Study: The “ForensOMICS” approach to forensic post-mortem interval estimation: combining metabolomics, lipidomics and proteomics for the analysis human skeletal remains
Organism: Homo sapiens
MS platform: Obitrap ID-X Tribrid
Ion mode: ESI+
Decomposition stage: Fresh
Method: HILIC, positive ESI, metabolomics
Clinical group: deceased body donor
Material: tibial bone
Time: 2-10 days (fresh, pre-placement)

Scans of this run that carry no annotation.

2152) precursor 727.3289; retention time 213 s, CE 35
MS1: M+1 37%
(136.0760;999) / (532.2414;224) / (89.0599;209) / (223.1084;203) / (447.2262;187) / (253.1192;175) / (196.0969;144) / (416.1841;136) / (179.0702;123) / (475.2185;119) / (457.2101;109) / (429.2146;106) / (133.0863;105) / (193.0974;101) / (701.4796;82) / (394.8543;75) / (87.0443;73) / (449.3833;71) / (552.5513;70) / (499.8329;69) / (119.1328;69) / (82.8811;69) / (312.1560;67) / (521.3160;66) / (265.7586;65) / (239.7621;60)

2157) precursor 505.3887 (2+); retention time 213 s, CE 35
(133.0851;999) / (173.4589;623) / (177.1113;471) / (362.2218;388) / (503.3049;299) / (816.6335;281) / (221.1366;233) / (173.4667;213) / (287.8859;204) / (177.1900;196) / (243.6492;195) / (177.9577;152) / (137.2913;147) / (140.6355;145) / (112.6487;143) / (128.2529;133) / (107.6842;133) / (109.7871;130) / (108.4422;121) / (99.5871;120) / (104.6490;116) / (99.3606;104)

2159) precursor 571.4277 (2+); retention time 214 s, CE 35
(133.0852;999) / (177.1115;365) / (173.4639;281) / (147.3611;267) / (387.3764;231) / (221.1363;202) / (452.9913;191) / (147.3510;190) / (147.3704;184) / (199.1241;182) / (667.3670;179) / (147.3800;167) / (893.2911;165) / (147.3405;162) / (173.4564;161) / (383.5332;160) / (251.6008;152) / (305.5592;150) / (246.4289;150) / (271.1053;146) / (300.7182;146) / (384.3624;144) / (708.2181;144) / (238.6090;141) / (184.4776;138) / (173.0681;131) / (182.9357;130) / (147.3307;124)

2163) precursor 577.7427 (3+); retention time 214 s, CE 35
(173.4571;999) / (173.4665;411) / (177.1112;243) / (1025.6182;207) / (774.1084;201) / (1492.8601;192) / (406.8773;189) / (203.9032;172) / (386.0834;166) / (292.0757;160) / (393.1708;159) / (309.1299;158) / (201.9252;153) / (243.3384;148)

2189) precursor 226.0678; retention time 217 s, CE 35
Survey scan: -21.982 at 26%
(226.0679;999) / (117.9791;174) / (191.9091;147) / (87.0875;129)

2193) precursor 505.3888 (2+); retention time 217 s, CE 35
(173.4624;999) / (133.0853;830) / (362.2220;431) / (177.1115;429) / (136.0751;269) / (547.3327;212) / (503.3039;209) / (591.3586;181) / (221.1376;180) / (350.1704;168) / (199.1244;158) / (668.9401;154) / (197.0969;128) / (302.5913;120) / (145.6346;118) / (161.6578;105) / (132.6007;100) / (142.9008;97) / (117.5683;90) / (105.9577;76) / (99.1845;69)

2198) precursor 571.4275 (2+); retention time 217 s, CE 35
(173.4640;999) / (133.0853;909) / (177.1112;474) / (173.4548;317) / (290.8771;156) / (674.3859;148) / (330.0722;143) / (679.4116;142) / (134.0887;139) / (263.2877;132) / (324.5357;128) / (222.4172;122) / (164.3063;116) / (135.8518;112) / (116.7073;88) / (110.2516;87) / (121.3957;85) / (108.9542;77) / (108.0401;74)

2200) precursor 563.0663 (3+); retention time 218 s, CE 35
(547.3307;999) / (173.4603;622) / (177.1116;467) / (1306.8120;408) / (637.5856;393) / (281.1043;351) / (1419.7107;350) / (227.8839;306) / (148.1270;281) / (156.6826;280) / (202.9756;268) / (147.6567;267)

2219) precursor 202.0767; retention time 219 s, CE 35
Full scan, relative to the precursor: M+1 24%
(202.0768;999) / (96.8575;32) / (70.9094;28) / (98.9125;27) / (155.0288;26)

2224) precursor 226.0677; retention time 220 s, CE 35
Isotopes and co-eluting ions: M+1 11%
(226.0678;999) / (124.0750;502) / (70.0647;307) / (98.0597;261) / (108.8468;215) / (129.1220;202) / (62.9061;193) / (60.0276;186)

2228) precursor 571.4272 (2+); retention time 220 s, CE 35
(133.0852;999) / (173.4651;927) / (177.1112;549) / (173.4551;507) / (300.8914;196) / (563.4133;181) / (699.2366;176) / (969.9380;171) / (223.1620;168) / (746.1301;165) / (220.8388;161) / (284.2211;157) / (341.6892;150) / (165.5782;139) / (281.6715;138) / (125.5930;136) / (445.7751;132) / (199.1243;126) / (266.0685;125) / (460.9980;125) / (117.0902;115) / (138.9427;109) / (134.0884;106) / (122.7402;101) / (121.7722;98) / (135.3333;98) / (130.5973;98) / (111.9196;92)

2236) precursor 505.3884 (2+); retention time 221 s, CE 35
(133.0852;999) / (177.1113;481) / (173.4614;447) / (221.1376;291) / (362.2209;199) / (760.4758;162) / (972.3580;160) / (496.8754;141) / (503.0815;134) / (427.7754;129) / (224.6479;127) / (534.8314;125) / (497.5545;122) / (117.0903;118) / (341.3412;113) / (199.1251;111) / (152.2179;111) / (163.1774;108) / (189.7176;107) / (156.1300;105) / (131.0700;104) / (190.3842;102) / (148.4915;95) / (155.0984;94) / (122.2302;83) / (128.1484;79) / (125.0528;78) / (110.6605;76)

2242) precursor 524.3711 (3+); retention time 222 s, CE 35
(184.0724;999) / (507.4229;325) / (524.3680;256) / (133.0851;228) / (147.3493;166) / (147.3586;153) / (147.3669;145) / (177.1114;139) / (539.1189;102) / (453.6084;99) / (273.6299;96) / (264.7133;94) / (173.4636;94) / (221.1377;91) / (191.3446;88) / (147.3322;86) / (194.4281;85) / (147.3418;76) / (147.3757;75) / (169.3665;72) / (151.1670;70) / (171.2790;63) / (136.6913;58) / (132.9761;58)

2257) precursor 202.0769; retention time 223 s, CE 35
(202.0768;999) / (86.0598;48) / (65.9610;36) / (197.8851;33) / (152.9661;31)

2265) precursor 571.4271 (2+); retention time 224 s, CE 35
(133.0851;999) / (173.4620;810) / (177.1118;323) / (221.1374;231) / (428.7603;196) / (238.8445;191) / (190.7961;182) / (134.0887;178) / (687.7399;173) / (210.8301;172) / (288.4517;171) / (221.6387;169) / (293.1128;168) / (135.3937;160) / (285.7657;160) / (635.7735;154) / (207.9344;154) / (213.3913;153) / (227.1050;151) / (117.0905;150) / (186.6005;149) / (203.7924;148) / (132.3501;148) / (186.1496;138) / (189.4656;135) / (175.8711;132) / (125.6168;104)

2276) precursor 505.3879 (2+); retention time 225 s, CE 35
(173.4604;999) / (133.0852;982) / (221.1375;318) / (177.1108;239) / (635.3780;182) / (362.2206;153) / (670.3203;139) / (602.7844;129) / (369.5197;120) / (299.7568;111) / (323.5427;103) / (190.0138;96) / (139.6855;92) / (144.1829;92) / (185.0957;91) / (136.8197;90) / (309.5845;90) / (179.1477;86) / (143.6114;82) / (108.1153;81) / (116.8070;78) / (107.2240;78) / (124.2034;77) / (128.7099;74) / (104.3858;62) / (104.9185;58)

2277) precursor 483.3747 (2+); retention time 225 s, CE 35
(133.0852;999) / (173.4596;746) / (340.2086;550) / (177.1113;519) / (221.1380;394) / (602.4366;345) / (377.1933;328) / (283.1753;327) / (921.5126;309) / (396.2839;299) / (246.1593;267) / (284.1771;267) / (160.7878;235) / (196.2116;231) / (134.0886;214) / (149.7788;197) / (102.3209;148)

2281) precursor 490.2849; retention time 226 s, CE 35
(89.0594;999) / (373.1475;743) / (208.2370;722) / (178.8493;614) / (68.0108;608)

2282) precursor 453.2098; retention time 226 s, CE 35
(435.3318;999) / (89.0592;763) / (395.3618;706) / (209.1640;673) / (276.7643;536) / (295.0824;534) / (90.9889;515)

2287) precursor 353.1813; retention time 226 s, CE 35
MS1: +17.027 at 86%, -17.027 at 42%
(98.0596;999) / (282.1439;860) / (197.1278;750) / (225.1216;628) / (251.2278;507) / (319.0948;474) / (148.1235;429) / (85.0153;427) / (78.0733;424) / (78.9367;416) / (203.8465;398)

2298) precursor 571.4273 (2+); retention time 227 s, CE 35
(133.0852;999) / (173.4611;702) / (177.1115;337) / (221.1376;248) / (374.4531;180) / (199.6260;179) / (712.2200;169) / (134.0887;164) / (428.2607;161) / (117.0905;161) / (999.1076;153) / (296.9218;149) / (563.4164;146) / (460.9407;143) / (414.1255;142) / (832.6775;142) / (996.7216;139) / (535.5645;135) / (422.7725;134) / (209.7304;128) / (234.1077;120) / (295.5348;120) / (174.6755;117) / (148.0567;109) / (111.1163;100) / (132.2977;96) / (114.8358;90) / (111.8477;84)

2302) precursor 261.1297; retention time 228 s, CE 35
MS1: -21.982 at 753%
(261.1303;999) / (128.0073;831) / (134.8417;803) / (255.0492;738) / (89.0385;727) / (71.8976;660)

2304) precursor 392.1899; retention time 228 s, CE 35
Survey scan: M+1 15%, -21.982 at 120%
(392.1902;999) / (374.1789;55) / (149.0223;49) / (65.0625;42) / (75.8878;38) / (83.8715;38) / (74.0268;37) / (214.8781;37) / (304.3748;35) / (102.0814;35) / (106.0556;34) / (68.9453;33)

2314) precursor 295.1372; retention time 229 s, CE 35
(295.1362;999) / (85.8794;790) / (183.8034;698) / (116.9206;656) / (239.8901;641) / (61.8948;631) / (210.1590;630)

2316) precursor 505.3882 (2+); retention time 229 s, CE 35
(136.0750;999) / (133.0853;527) / (195.1120;422) / (223.1068;384) / (177.1111;287) / (362.2213;231) / (457.2059;226) / (547.3306;200) / (447.2230;199) / (173.4630;179) / (282.1436;165) / (251.1015;137) / (362.7216;124) / (199.1244;117) / (197.1274;117) / (429.2139;116) / (221.1380;109) / (268.7918;104) / (158.5193;96) / (591.3610;95) / (225.1223;92) / (225.5222;92) / (285.0667;91) / (246.8639;91) / (265.9078;84) / (212.0293;81) / (173.4561;79) / (172.2677;77)

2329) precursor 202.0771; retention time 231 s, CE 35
(202.0768;999) / (112.0196;30) / (96.8780;26)

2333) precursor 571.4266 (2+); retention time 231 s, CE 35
(173.4658;999) / (173.4560;989) / (133.0852;791) / (177.1116;369) / (949.7195;245) / (221.1378;219) / (653.4048;172) / (178.1143;150) / (283.7038;146) / (563.9144;139) / (134.0883;136) / (224.4647;132) / (165.8843;116) / (194.2007;113) / (177.6688;109) / (119.5750;106) / (182.4282;102) / (117.0906;99) / (118.6839;96) / (127.1138;95) / (109.1438;88) / (120.6739;86)

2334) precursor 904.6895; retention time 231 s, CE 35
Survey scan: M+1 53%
(888.6716;999) / (744.2006;953) / (133.0850;852) / (764.2098;844) / (729.4091;839) / (592.4940;829) / (461.0551;806) / (272.2242;767) / (598.7852;753) / (474.3958;747) / (321.3931;727) / (494.6821;706) / (548.7841;679) / (265.1646;633) / (156.0845;631) / (192.8680;623) / (143.0659;582)

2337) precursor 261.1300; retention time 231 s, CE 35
(261.1299;999) / (202.1777;472) / (156.1656;420) / (209.8410;410) / (195.7710;409) / (111.0883;386) / (68.8994;360)

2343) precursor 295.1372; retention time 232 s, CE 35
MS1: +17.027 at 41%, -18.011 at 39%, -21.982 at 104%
(173.4578;999) / (173.4669;401) / (115.8165;244) / (159.7823;220) / (173.3759;201) / (230.2328;195) / (89.4685;191) / (115.8110;171) / (68.1997;169) / (74.5617;165)
